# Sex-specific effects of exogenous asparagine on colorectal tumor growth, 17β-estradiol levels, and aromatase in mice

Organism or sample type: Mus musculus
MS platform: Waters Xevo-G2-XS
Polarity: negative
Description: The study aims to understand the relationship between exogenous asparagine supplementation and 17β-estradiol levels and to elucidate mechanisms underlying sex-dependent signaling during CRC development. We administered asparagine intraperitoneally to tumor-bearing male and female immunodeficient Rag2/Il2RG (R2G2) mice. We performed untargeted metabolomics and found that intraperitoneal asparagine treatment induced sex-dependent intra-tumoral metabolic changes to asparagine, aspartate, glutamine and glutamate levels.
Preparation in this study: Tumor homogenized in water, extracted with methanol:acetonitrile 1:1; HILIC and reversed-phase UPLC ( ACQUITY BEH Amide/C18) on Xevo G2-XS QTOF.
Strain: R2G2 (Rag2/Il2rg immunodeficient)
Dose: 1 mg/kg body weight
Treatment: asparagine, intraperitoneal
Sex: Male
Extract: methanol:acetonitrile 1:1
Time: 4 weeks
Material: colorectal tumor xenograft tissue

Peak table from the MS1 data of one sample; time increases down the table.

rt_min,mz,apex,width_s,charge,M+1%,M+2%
2.42,928.552,2.2e3,2,-,-,-
2.42,955.581,1.7e3,6,1,81,-
2.42,908.566,1.7e3,8,-,-,-
2.42,922.569,1.6e3,5,-,-,-
2.42,910.589,1.4e3,3,-,-,-
2.42,816.693,1.2e3,3,-,-,-
2.42,935.582,1.1e3,4,-,-,-
2.42,946.583,1.0e3,3,-,-,-
2.42,947.600,9.8e2,4,-,-,-
2.42,976.606,8.0e2,3,-,-,-
2.42,730.566,5.9e3,10,1,41,-
2.42,125.999,5.3e3,6,-,-,-
2.42,756.584,3.4e3,6,-,-,-
2.42,932.573,1.7e3,2,-,-,-
2.42,954.592,1.2e3,4,-,-,-
2.42,280.235,1.2e3,10,-,-,-
2.42,980.606,9.7e2,5,1,78,-
2.42,705.560,9.0e2,2,-,-,-
2.43,126.001,6.0e3,5,-,-,-
2.43,674.508,5.8e3,8,1,39,-
2.43,847.590,5.5e3,4,-,-,-
2.43,929.566,3.7e3,4,1,75,45
2.43,884.566,3.2e3,9,-,-,-
2.43,901.539,3.0e3,4,1,74,-
2.43,886.579,2.9e3,5,1,82,80
2.43,882.547,2.7e3,6,1,52,-
2.43,645.449,1.2e3,6,-,-,-
2.43,759.570,1.1e3,9,-,-,-
2.43,161.080,8.1e2,5,-,-,-
2.43,723.977,3.3e3,10,-,-,-
2.43,671.461,2.6e3,13,-,-,-
2.43,903.551,2.3e3,6,-,-,-
2.43,720.540,1.9e3,7,-,-,-
2.43,917.622,1.0e3,3,-,-,-
2.43,227.200,9.0e2,13,-,-,-
2.44,858.552,2.6e3,3,-,-,-
2.44,871.546,2.0e3,7,-,-,-
2.44,890.573,1.7e3,4,-,-,-
2.44,899.568,1.7e3,5,-,-,-
2.44,889.587,1.6e3,5,-,-,-
2.44,857.547,1.4e3,2,-,-,-
2.44,287.112,1.1e3,12,-,-,-
2.44,935.601,1.0e3,4,-,-,-
2.44,951.591,8.5e2,3,-,-,-
2.44,710.469,2.6e3,10,2,77,-
2.44,874.617,2.6e3,4,-,-,-
2.44,704.552,2.5e3,8,-,-,-
2.44,900.590,2.0e3,8,-,-,-
2.44,810.521,1.8e3,3,1,70,-
2.44,850.609,1.8e3,3,-,-,-
2.44,861.567,1.8e3,5,-,-,-
2.44,551.355,1.2e3,2,-,-,-
2.44,912.581,1.2e3,4,-,-,-
2.44,976.591,9.1e2,2,-,-,-
2.45,725.486,6.9e3,3,-,-,-
2.45,736.508,5.2e3,4,-,-,-
2.45,711.978,3.1e3,9,-,-,-
2.45,876.620,2.1e3,2,-,-,-
2.45,808.596,2.1e3,3,1,37,-
2.45,212.224,1.8e3,8,-,-,-
2.45,721.480,1.7e3,7,-,-,-
2.45,905.559,1.5e3,7,-,-,-
2.45,919.604,1.5e3,4,-,-,-
2.45,956.574,1.3e3,3,-,-,-
2.45,301.041,1.3e3,14,-,-,-
2.45,698.970,1.2e3,34,-,-,-
2.45,284.264,1.2e3,3,-,-,-
2.45,202.026,1.2e3,5,-,-,-
2.45,215.073,1.1e3,7,-,-,-
2.45,697.964,1.1e3,10,-,-,-
2.45,913.606,1.0e3,3,-,-,-
2.45,799.520,9.5e2,3,-,-,-
2.45,737.993,7.6e2,8,-,-,-
2.45,772.582,3.8e3,3,-,-,-
2.45,781.569,2.4e3,6,-,-,-
2.45,810.530,2.3e3,7,1,56,67
2.45,662.475,2.2e3,4,1,52,-
2.45,660.457,1.5e3,4,1,36,-
2.45,329.236,1.1e3,3,-,-,-
2.45,926.595,9.8e2,3,-,-,-
2.45,200.127,7.6e2,2,-,-,-
2.46,762.535,6.4e3,1,-,-,-
2.46,559.304,5.7e3,3,1,31,10
2.46,892.593,2.6e3,3,1,64,102
2.46,823.581,2.3e3,6,-,-,-
2.46,906.555,1.6e3,8,-,-,-
2.46,676.523,1.3e3,7,-,-,-
2.46,881.572,1.0e3,3,-,-,-
2.46,836.568,1.0e3,3,-,-,-
2.46,302.036,8.0e2,15,-,-,-
2.46,707.494,7.6e2,6,-,-,-
2.46,725.493,6.8e3,8,2,65,-
2.46,533.286,6.3e3,3,1,29,-
2.46,711.474,3.9e3,10,-,-,-
2.46,920.621,2.9e3,1,-,-,-
2.46,918.602,2.4e3,4,-,-,-
2.46,862.577,1.8e3,6,-,-,-
2.46,921.608,1.7e3,3,-,-,-
2.46,864.561,1.6e3,3,1,51,-
2.46,698.963,1.1e3,4,-,-,-
